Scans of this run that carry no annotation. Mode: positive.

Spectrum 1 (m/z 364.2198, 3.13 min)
-----
89.0620 (100.00)
133.0871 (69.78)
199.1289 (36.52)
329.1715 (26.93)
254.1452 (26.22)
362.1839 (26.00)
353.2316 (25.29)
303.1148 (20.37)
265.1705 (19.91)
124.0825 (19.20)
102.0656 (18.97)
346.0947 (18.97)
347.0067 (17.33)
279.1541 (17.10)
-----

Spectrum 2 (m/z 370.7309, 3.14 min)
-----
133.0871 (100.00)
177.1140 (70.56)
89.0605 (50.73)
362.2223 (41.60)
369.1811 (27.25)
221.1390 (23.16)
199.1255 (14.31)
219.1375 (12.52)
243.1492 (11.96)
265.1627 (10.52)
353.2130 (9.54)
178.1102 (8.85)
155.0960 (7.93)
130.0855 (7.70)
-----

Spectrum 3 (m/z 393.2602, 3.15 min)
-----
89.0591 (100.00)
133.0865 (94.34)
309.1871 (63.28)
287.6916 (43.19)
87.0473 (37.50)
381.9621 (36.35)
121.0387 (35.23)
328.9345 (34.84)
174.8830 (33.33)
205.1066 (33.33)
265.1655 (28.78)
268.9378 (28.42)
279.1393 (28.42)
189.7778 (28.03)
-----

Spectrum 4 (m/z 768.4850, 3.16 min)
-----
133.0867 (100.00)
177.1133 (81.42)
305.0873 (50.44)
265.1647 (46.45)
310.1704 (43.37)
175.0957 (42.49)
283.1463 (42.04)
422.9014 (37.60)
113.0600 (37.16)
371.1045 (37.16)
670.9609 (37.16)
731.3894 (36.72)
661.7901 (36.27)
723.4657 (34.53)
-----

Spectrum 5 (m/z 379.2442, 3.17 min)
-----
103.0390 (100.00)
133.0839 (67.04)
362.2221 (48.85)
89.0597 (40.80)
102.0727 (29.49)
373.7055 (21.46)
309.6976 (20.69)
373.2082 (20.31)
175.0970 (19.73)
333.2228 (19.15)
191.0911 (18.58)
340.7007 (18.58)
251.0439 (18.40)
177.1176 (17.24)
-----

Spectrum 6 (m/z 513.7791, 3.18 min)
-----
349.1836 (100.00)
261.1282 (96.34)
305.1579 (83.59)
109.0276 (80.18)
217.1043 (66.75)
437.2389 (60.16)
195.1206 (58.30)
89.0601 (52.15)
393.2107 (51.71)
177.1179 (51.03)
327.1998 (41.92)
394.2087 (39.40)
153.0543 (38.72)
283.1768 (36.91)
-----

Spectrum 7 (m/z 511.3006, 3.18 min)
-----
349.1855 (100.00)
393.2145 (60.01)
479.2501 (57.71)
133.0876 (45.65)
347.1717 (35.74)
305.1523 (35.23)
285.1295 (34.33)
261.1341 (33.98)
359.2033 (32.74)
391.1921 (30.44)
435.2296 (24.07)
89.0605 (23.36)
329.1514 (22.12)
344.2289 (21.59)
-----

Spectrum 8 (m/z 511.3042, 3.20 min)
-----
261.1294 (100.00)
479.2538 (73.00)
195.1257 (60.94)
229.1140 (58.40)
239.1491 (57.76)
305.1586 (56.20)
133.0885 (54.59)
432.2753 (48.56)
256.1752 (44.75)
300.2017 (44.43)
109.0336 (44.12)
241.1008 (43.16)
437.2346 (38.09)
438.2443 (37.13)
-----

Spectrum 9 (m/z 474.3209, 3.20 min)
-----
474.3226 (100.00)
457.3037 (96.92)
133.0886 (40.62)
153.0629 (31.10)
191.1283 (28.78)
225.1235 (28.27)
309.1948 (27.25)
152.0814 (25.20)
260.1082 (23.65)
235.0985 (21.85)
228.1290 (21.59)
364.8865 (21.59)
411.2003 (21.59)
394.2445 (19.02)
-----

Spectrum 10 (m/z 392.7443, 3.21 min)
-----
133.0873 (100.00)
89.0608 (58.40)
177.1129 (44.34)
221.1425 (31.91)
384.2382 (25.17)
155.1008 (15.21)
309.1945 (13.98)
373.1592 (9.45)
199.1286 (9.21)
237.1366 (9.21)
80.0552 (8.80)
386.2426 (8.80)
132.0973 (8.64)
384.7371 (8.55)
-----

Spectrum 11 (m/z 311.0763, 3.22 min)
-----
311.0805 (100.00)
218.0239 (44.92)
309.1458 (11.83)
225.1067 (7.31)
206.1230 (6.91)
143.0440 (6.51)
170.0724 (6.45)
220.0291 (6.45)
291.1401 (5.51)
171.0608 (5.18)
102.0302 (5.12)
142.0718 (5.05)
292.2639 (3.99)
295.1482 (3.92)
-----

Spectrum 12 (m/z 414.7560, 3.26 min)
-----
133.0875 (100.00)
177.1121 (38.53)
89.0611 (17.29)
243.1519 (13.26)
221.1384 (10.93)
199.1249 (10.87)
406.2487 (10.38)
309.1907 (9.89)
265.1687 (7.88)
131.0746 (7.67)
353.2126 (7.45)
276.1387 (6.63)
397.2366 (6.63)
239.1522 (6.36)
-----

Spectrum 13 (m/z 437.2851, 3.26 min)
-----
133.0865 (100.00)
89.0598 (53.96)
221.1396 (51.90)
164.0467 (33.76)
149.0271 (32.23)
359.1735 (30.18)
134.0887 (27.37)
129.0566 (25.07)
247.0455 (25.07)
434.7198 (24.29)
277.0964 (23.02)
131.0732 (22.51)
176.1195 (22.51)
80.9485 (20.72)
-----

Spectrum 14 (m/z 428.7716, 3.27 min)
-----
133.0858 (100.00)
177.1149 (66.31)
221.1423 (28.52)
295.6902 (28.04)
418.2430 (25.65)
144.0769 (25.42)
139.0720 (24.23)
403.7171 (24.23)
254.1432 (24.00)
219.1618 (23.77)
414.2434 (23.06)
89.0579 (22.58)
178.1098 (22.10)
210.1119 (21.87)
-----

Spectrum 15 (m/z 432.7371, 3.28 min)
-----
103.0404 (100.00)
424.2308 (52.44)
228.1216 (51.76)
133.0856 (44.78)
177.1147 (36.96)
103.0746 (24.94)
89.0557 (21.72)
117.0924 (18.71)
208.1352 (15.93)
131.0720 (15.04)
421.7818 (13.59)
422.7565 (13.59)
295.7016 (13.26)
252.1647 (12.47)
-----

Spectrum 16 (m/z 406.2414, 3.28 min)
-----
133.0844 (100.00)
89.0584 (97.80)
222.0902 (58.26)
406.2362 (56.59)
400.2437 (53.30)
347.1514 (46.16)
387.1750 (44.51)
193.0493 (41.76)
326.2436 (40.66)
177.1003 (39.57)
261.8732 (38.47)
117.0547 (36.82)
212.1384 (36.82)
147.1169 (36.27)
-----

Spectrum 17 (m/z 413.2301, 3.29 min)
-----
133.0867 (100.00)
103.0382 (61.28)
397.2502 (37.01)
117.0929 (31.98)
221.1379 (30.76)
117.0556 (26.20)
195.1170 (21.63)
206.1192 (21.15)
228.1325 (20.91)
243.1479 (20.91)
380.2248 (20.19)
253.1287 (19.71)
159.0447 (18.51)
159.0831 (18.51)
-----

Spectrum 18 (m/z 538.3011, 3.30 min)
-----
239.1533 (100.00)
327.2049 (80.57)
371.2309 (72.85)
523.2767 (72.51)
283.1749 (71.92)
329.1534 (53.42)
151.0950 (52.15)
133.0896 (46.92)
391.1963 (43.82)
479.2483 (41.04)
285.1285 (38.57)
393.2195 (37.35)
153.0555 (37.04)
372.2383 (35.79)
-----

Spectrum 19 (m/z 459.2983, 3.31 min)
-----
89.0608 (100.00)
133.0841 (47.07)
294.2778 (34.03)
221.1389 (32.71)
397.2318 (29.52)
457.7365 (28.74)
450.7801 (28.20)
351.2075 (25.81)
124.0369 (23.67)
274.1804 (22.88)
407.2676 (22.88)
308.1810 (21.81)
205.9983 (19.41)
352.2025 (18.88)
-----

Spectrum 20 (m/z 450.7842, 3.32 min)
-----
449.2700 (100.00)
193.0501 (73.10)
133.0854 (39.18)
237.0754 (24.06)
89.0623 (21.28)
177.1157 (19.15)
175.0961 (17.68)
103.0412 (14.01)
431.1888 (12.32)
90.0636 (9.98)
134.0931 (9.47)
353.2189 (9.39)
194.0528 (9.32)
289.1659 (8.22)
-----

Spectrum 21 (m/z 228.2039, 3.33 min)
-----
183.1476 (100.00)
149.0582 (64.18)
90.9763 (27.01)
166.0328 (27.01)
170.0576 (22.63)
191.0900 (22.29)
153.0998 (19.93)
191.1460 (14.86)
211.1039 (13.51)
156.1351 (13.17)
127.9056 (6.08)
162.0176 (6.08)
-----

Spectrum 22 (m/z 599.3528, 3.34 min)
-----
437.2330 (100.00)
261.1346 (98.58)
597.3487 (97.12)
177.1104 (93.90)
153.0559 (91.02)
577.3062 (89.55)
217.1048 (81.30)
525.2940 (80.57)
87.0444 (68.70)
481.2650 (65.82)
241.1051 (60.06)
300.1954 (57.18)
133.0839 (49.63)
121.0547 (47.49)
-----

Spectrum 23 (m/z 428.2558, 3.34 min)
-----
193.0497 (100.00)
205.1391 (51.03)
147.1030 (48.66)
228.1205 (33.23)
199.1250 (30.27)
397.2370 (28.20)
133.0866 (27.91)
257.9308 (27.59)
201.0887 (26.42)
412.7596 (26.12)
233.1297 (25.51)
177.1090 (25.22)
364.2264 (24.33)
223.1363 (24.04)
-----

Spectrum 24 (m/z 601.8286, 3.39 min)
-----
217.1051 (100.00)
195.1161 (91.50)
479.2441 (68.75)
393.2021 (67.19)
329.1607 (64.84)
153.0536 (63.33)
371.2211 (57.13)
327.2097 (55.62)
450.2425 (50.59)
168.1285 (47.49)
239.1446 (45.95)
437.2341 (44.02)
276.1821 (43.63)
284.1784 (42.48)
-----

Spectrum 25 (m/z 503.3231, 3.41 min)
-----
133.0837 (100.00)
221.1435 (80.22)
295.6891 (64.16)
472.2784 (63.62)
103.0757 (55.08)
503.3295 (54.54)
466.1695 (52.93)
352.7196 (51.32)
237.0801 (50.24)
373.1340 (47.07)
471.1865 (47.07)
501.2562 (47.07)
494.8258 (46.00)
96.0523 (40.65)
-----

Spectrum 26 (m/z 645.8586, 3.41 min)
-----
349.1836 (100.00)
567.3062 (98.76)
437.2335 (97.57)
109.0313 (94.35)
611.3252 (90.74)
177.1143 (86.73)
134.0633 (65.44)
133.0901 (63.86)
327.2103 (63.86)
481.2686 (63.02)
371.2267 (60.64)
329.1544 (58.61)
305.1528 (55.82)
217.1087 (55.42)
-----

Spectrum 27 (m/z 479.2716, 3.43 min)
-----
133.0880 (100.00)
177.1124 (85.30)
103.0416 (64.16)
207.1247 (45.00)
221.1307 (42.31)
348.2149 (28.74)
163.0988 (26.95)
175.0990 (23.61)
341.1689 (22.72)
243.1671 (22.50)
438.9928 (22.27)
163.1167 (22.05)
246.1153 (21.61)
87.0406 (21.39)
-----

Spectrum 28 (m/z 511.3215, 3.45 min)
-----
133.0873 (100.00)
89.0611 (53.42)
503.3179 (35.74)
103.0414 (32.32)
502.8138 (32.15)
177.1100 (31.86)
221.1381 (31.08)
505.2914 (28.81)
90.0654 (21.08)
283.1696 (20.84)
494.3001 (18.74)
254.1408 (13.20)
117.0923 (12.96)
265.1662 (11.71)
-----

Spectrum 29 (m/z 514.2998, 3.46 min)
-----
133.0874 (100.00)
221.1399 (45.02)
505.2918 (42.97)
177.1152 (31.96)
89.0620 (24.69)
254.1384 (22.28)
265.1623 (22.00)
512.1877 (21.72)
134.0912 (14.36)
87.0475 (12.21)
102.0710 (12.21)
217.1096 (12.02)
173.0771 (11.55)
103.0421 (11.18)
-----

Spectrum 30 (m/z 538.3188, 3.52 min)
-----
133.0866 (100.00)
89.0614 (40.48)
177.1106 (34.03)
221.1422 (17.08)
538.3166 (16.97)
536.2644 (13.04)
178.1164 (11.81)
243.1477 (10.37)
535.4951 (8.14)
228.1148 (7.98)
309.1937 (7.76)
325.1307 (7.18)
328.2104 (6.86)
102.0677 (6.70)
-----

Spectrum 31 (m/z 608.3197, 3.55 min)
-----
608.3278 (100.00)
563.2560 (13.60)
144.0753 (11.29)
325.1283 (10.94)
407.2140 (10.83)
579.8169 (10.60)
193.0382 (10.02)
579.3309 (10.02)
238.1684 (9.91)
575.7609 (9.79)
228.1132 (9.56)
283.1752 (9.45)
313.0917 (9.45)
117.0728 (8.87)
-----

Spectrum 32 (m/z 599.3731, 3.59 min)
-----
133.0882 (100.00)
177.1110 (71.24)
590.8727 (60.30)
309.1977 (23.02)
221.1415 (22.17)
593.3376 (21.19)
591.3640 (17.91)
594.3543 (16.81)
591.8701 (16.44)
590.3727 (15.83)
305.1668 (14.86)
102.0744 (14.37)
228.1174 (14.37)
448.7706 (13.53)
-----

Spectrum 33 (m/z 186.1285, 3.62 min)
-----
145.1062 (100.00)
163.1161 (100.00)
186.1304 (83.45)
127.0923 (36.40)
145.0850 (30.98)
181.1219 (26.37)
139.1083 (26.10)
164.1213 (23.65)
168.1007 (15.49)
162.1861 (7.07)
-----

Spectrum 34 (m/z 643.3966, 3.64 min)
-----
643.4007 (100.00)
133.0857 (79.15)
634.8889 (69.43)
177.1123 (48.00)
221.1376 (19.37)
635.4039 (15.36)
87.0452 (14.89)
635.9012 (14.82)
637.3851 (13.66)
117.0956 (13.35)
265.1612 (12.19)
397.2384 (12.19)
637.8713 (10.88)
626.8794 (9.57)
-----

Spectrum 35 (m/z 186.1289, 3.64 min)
-----
164.1178 (100.00)
163.1131 (99.32)
99.0675 (92.94)
116.0037 (68.32)
161.9741 (64.09)
114.9549 (52.82)
151.1115 (46.47)
151.0739 (43.68)
145.1130 (40.85)
75.0269 (38.74)
162.1071 (38.03)
103.0582 (33.09)
127.0953 (11.27)
-----

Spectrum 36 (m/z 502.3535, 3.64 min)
-----
502.3596 (100.00)
485.3298 (77.05)
147.1011 (46.73)
133.0870 (35.79)
191.1345 (27.69)
103.0763 (22.22)
486.3394 (21.69)
500.2547 (19.75)
384.9562 (17.29)
142.9428 (16.58)
263.1715 (16.41)
161.1160 (16.22)
215.1906 (15.17)
293.2024 (15.17)
-----

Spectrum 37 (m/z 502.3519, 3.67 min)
-----
502.3580 (100.00)
485.3302 (92.09)
486.3391 (54.39)
450.9101 (33.98)
270.1184 (28.74)
131.0739 (23.02)
99.0481 (22.14)
249.1712 (21.28)
161.1261 (20.84)
247.1594 (20.62)
415.1457 (20.40)
162.1193 (20.18)
494.3475 (19.74)
211.1370 (19.08)
-----

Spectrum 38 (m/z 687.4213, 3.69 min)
-----
687.4312 (100.00)
133.0872 (72.80)
177.1139 (48.32)
678.9086 (41.02)
89.0593 (21.24)
685.3520 (19.10)
679.4271 (15.95)
147.0648 (14.49)
417.3056 (13.93)
650.3560 (12.25)
166.0881 (11.35)
679.9128 (11.24)
87.0362 (10.90)
191.0921 (10.90)
-----

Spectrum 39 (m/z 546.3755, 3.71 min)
-----
546.3807 (100.00)
529.3578 (52.54)
133.0850 (24.50)
530.3596 (21.64)
544.3624 (20.64)
168.1223 (20.13)
221.1351 (20.13)
171.0657 (19.80)
80.0569 (17.61)
340.0091 (16.27)
103.0796 (15.60)
365.2636 (15.10)
528.5553 (14.60)
362.9347 (14.43)
-----

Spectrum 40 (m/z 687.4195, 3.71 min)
-----
133.0872 (100.00)
265.1655 (33.94)
205.1425 (26.61)
243.1465 (23.57)
685.3715 (21.79)
221.1368 (20.72)
685.9191 (20.36)
177.1100 (20.18)
284.1505 (19.64)
309.1888 (18.75)
326.2117 (18.57)
386.7172 (17.14)
679.4242 (16.97)
351.1686 (16.78)
-----

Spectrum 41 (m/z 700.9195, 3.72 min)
-----
133.0869 (100.00)
699.3643 (70.17)
89.0615 (31.49)
479.5281 (22.49)
155.1035 (22.03)
344.2273 (21.59)
177.1092 (21.14)
272.1188 (18.90)
166.0898 (17.54)
228.1200 (17.24)
221.1373 (16.64)
204.1313 (16.49)
277.1601 (16.49)
276.1491 (15.59)
-----

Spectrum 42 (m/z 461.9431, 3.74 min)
-----
177.1105 (100.00)
243.1519 (56.69)
133.0881 (50.00)
309.1827 (49.71)
134.0873 (43.95)
199.1226 (36.06)
417.2627 (31.81)
157.0859 (30.30)
295.6849 (29.69)
89.0660 (29.10)
382.0453 (29.10)
117.0956 (26.05)
269.2195 (25.46)
391.2076 (23.94)
-----

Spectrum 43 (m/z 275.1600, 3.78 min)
-----
275.1621 (100.00)
211.1477 (27.69)
229.1578 (26.46)
213.1643 (18.31)
239.1341 (17.40)
186.1358 (16.04)
153.0874 (15.59)
231.1476 (13.77)
105.0798 (12.10)
247.1698 (10.89)
107.0722 (10.74)
201.1675 (10.59)
173.0919 (9.53)
257.1491 (8.92)
-----

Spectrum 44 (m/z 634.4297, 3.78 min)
-----
617.3992 (100.00)
191.1273 (73.70)
103.0750 (63.17)
632.4365 (49.49)
411.1581 (48.95)
300.1903 (47.40)
294.2071 (44.75)
167.0674 (44.21)
237.1631 (42.66)
439.2838 (37.92)
301.2210 (37.37)
332.1686 (37.37)
257.1044 (36.32)
327.0956 (36.32)
-----

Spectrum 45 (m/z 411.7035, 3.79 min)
-----
193.0468 (100.00)
228.1169 (67.19)
237.1119 (56.54)
203.0647 (54.05)
373.1992 (53.03)
351.0906 (50.00)
259.1384 (48.49)
177.1135 (47.49)
103.0398 (46.46)
151.0365 (46.46)
111.1187 (42.92)
110.0352 (40.41)
223.1230 (40.41)
209.1221 (39.89)
-----

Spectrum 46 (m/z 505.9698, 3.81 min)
-----
177.1112 (100.00)
133.0869 (47.27)
89.0599 (45.65)
265.1671 (35.16)
199.0983 (33.11)
155.0991 (32.20)
503.2807 (29.44)
304.8442 (28.54)
415.2579 (27.17)
309.1892 (26.49)
283.1770 (24.66)
293.1231 (24.66)
345.1991 (23.74)
203.1297 (22.83)
-----

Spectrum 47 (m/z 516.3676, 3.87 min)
-----
516.3734 (100.00)
500.3611 (64.50)
499.3545 (43.65)
335.6961 (22.01)
493.9382 (19.17)
330.8888 (18.21)
103.0764 (17.08)
117.0933 (16.88)
219.1635 (15.94)
246.1741 (15.94)
499.3959 (15.56)
514.8622 (15.56)
508.2793 (14.99)
281.1292 (14.61)
-----

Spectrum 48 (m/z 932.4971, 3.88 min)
-----
932.5026 (100.00)
193.0487 (53.42)
237.0764 (29.79)
913.2411 (21.06)
904.2642 (18.81)
887.6797 (18.25)
912.1124 (14.44)
340.8423 (13.10)
281.0865 (11.20)
892.2747 (10.64)
265.1718 (10.53)
392.1666 (10.41)
473.7860 (10.19)
238.1012 (9.86)
-----

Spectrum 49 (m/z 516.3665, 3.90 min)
-----
499.3516 (100.00)
516.3707 (90.92)
103.0770 (72.71)
205.0587 (46.07)
131.0715 (44.51)
514.3488 (35.74)
497.2747 (33.54)
79.0544 (31.98)
102.0677 (31.35)
265.1613 (31.03)
239.1314 (30.71)
339.2379 (30.10)
339.1441 (27.27)
133.0833 (26.95)
-----

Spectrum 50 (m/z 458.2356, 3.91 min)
-----
193.0510 (100.00)
89.0600 (99.27)
177.1162 (89.99)
133.0903 (64.06)
87.0457 (55.18)
166.0966 (48.88)
209.7635 (45.92)
122.0429 (45.56)
159.0645 (41.48)
393.2093 (39.99)
287.0078 (39.62)
131.0587 (38.89)
103.0377 (37.77)
281.1037 (37.40)
-----

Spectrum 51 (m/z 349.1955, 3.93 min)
-----
285.1817 (100.00)
331.1965 (77.54)
315.2005 (60.64)
217.1283 (30.44)
259.2027 (26.88)
304.2007 (25.56)
333.2029 (25.12)
301.1811 (24.22)
274.1171 (20.67)
175.1464 (20.45)
257.1888 (19.56)
179.0664 (19.34)
226.1358 (19.34)
163.0698 (18.01)
-----

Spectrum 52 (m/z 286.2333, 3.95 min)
-----
183.1773 (100.00)
251.1711 (69.35)
233.1525 (47.99)
226.9507 (46.36)
257.0849 (39.10)
211.0818 (37.50)
165.0601 (37.09)
270.2113 (35.90)
174.9495 (35.08)
146.1172 (23.38)
247.1082 (22.17)
249.1847 (21.78)
142.1647 (18.55)
183.9144 (7.26)
-----

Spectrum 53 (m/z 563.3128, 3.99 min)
-----
193.0489 (100.00)
237.0761 (35.25)
177.1146 (21.50)
554.8088 (18.66)
555.8145 (17.04)
133.0874 (13.31)
149.0263 (12.70)
238.0797 (10.57)
281.1053 (10.47)
228.1204 (7.84)
557.8151 (6.42)
369.1563 (6.22)
144.0725 (6.12)
437.6903 (6.02)
-----

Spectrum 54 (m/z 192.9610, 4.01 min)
-----
192.9629 (100.00)
174.9530 (47.14)
149.0265 (25.34)
175.9581 (22.99)
174.9930 (15.92)
173.9619 (14.73)
139.0081 (12.18)
161.0551 (11.40)
178.9480 (10.80)
135.0477 (6.09)
177.0043 (2.36)
-----

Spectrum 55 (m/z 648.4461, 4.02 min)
-----
648.4500 (100.00)
631.4285 (23.34)
133.0900 (20.52)
549.0435 (14.37)
221.1376 (13.02)
470.0529 (13.02)
417.1959 (12.90)
262.1209 (12.78)
441.3180 (11.91)
117.0981 (11.18)
103.0410 (11.05)
293.1868 (10.57)
220.1181 (10.44)
207.1464 (10.32)
-----

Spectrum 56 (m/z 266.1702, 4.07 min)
-----
248.1433 (100.00)
159.1194 (63.77)
235.0777 (48.35)
194.0827 (21.98)
-----

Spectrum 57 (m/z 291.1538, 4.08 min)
-----
123.0449 (100.00)
291.1563 (56.93)
273.1817 (48.51)
245.1553 (25.88)
227.1390 (21.52)
208.1068 (20.17)
229.1160 (18.80)
228.2372 (17.98)
157.0995 (17.71)
230.0969 (17.71)
245.1340 (14.99)
275.1715 (13.62)
150.0966 (4.90)
-----

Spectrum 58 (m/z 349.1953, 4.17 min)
-----
257.1900 (100.00)
331.1922 (29.69)
285.1834 (26.93)
258.1983 (18.32)
217.1227 (16.32)
303.1955 (14.67)
159.1230 (11.82)
257.1246 (7.42)
239.1786 (7.14)
173.1301 (6.05)
225.0842 (5.99)
215.1453 (5.82)
261.1567 (5.59)
313.1772 (5.19)
-----

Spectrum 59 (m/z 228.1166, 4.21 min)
-----
181.1272 (100.00)
157.1019 (96.05)
176.9874 (93.43)
93.0706 (84.19)
89.0544 (27.62)
204.8409 (27.62)
-----

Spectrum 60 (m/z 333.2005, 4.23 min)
-----
269.1881 (100.00)
285.0758 (100.00)
239.1342 (86.47)
253.0484 (80.64)
287.2128 (75.45)
271.2047 (72.88)
209.0861 (67.76)
249.1509 (65.16)
199.1540 (63.24)
331.1826 (63.24)
269.1606 (61.92)
299.1704 (61.28)
317.2097 (58.72)
316.2013 (57.40)
-----

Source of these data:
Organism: Homo sapiens
Instrument: maXis
Preparation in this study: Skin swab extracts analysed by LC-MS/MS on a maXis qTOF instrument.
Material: skin swab extract
Dataset: skin swabs
Tags: skin swabs, lesions
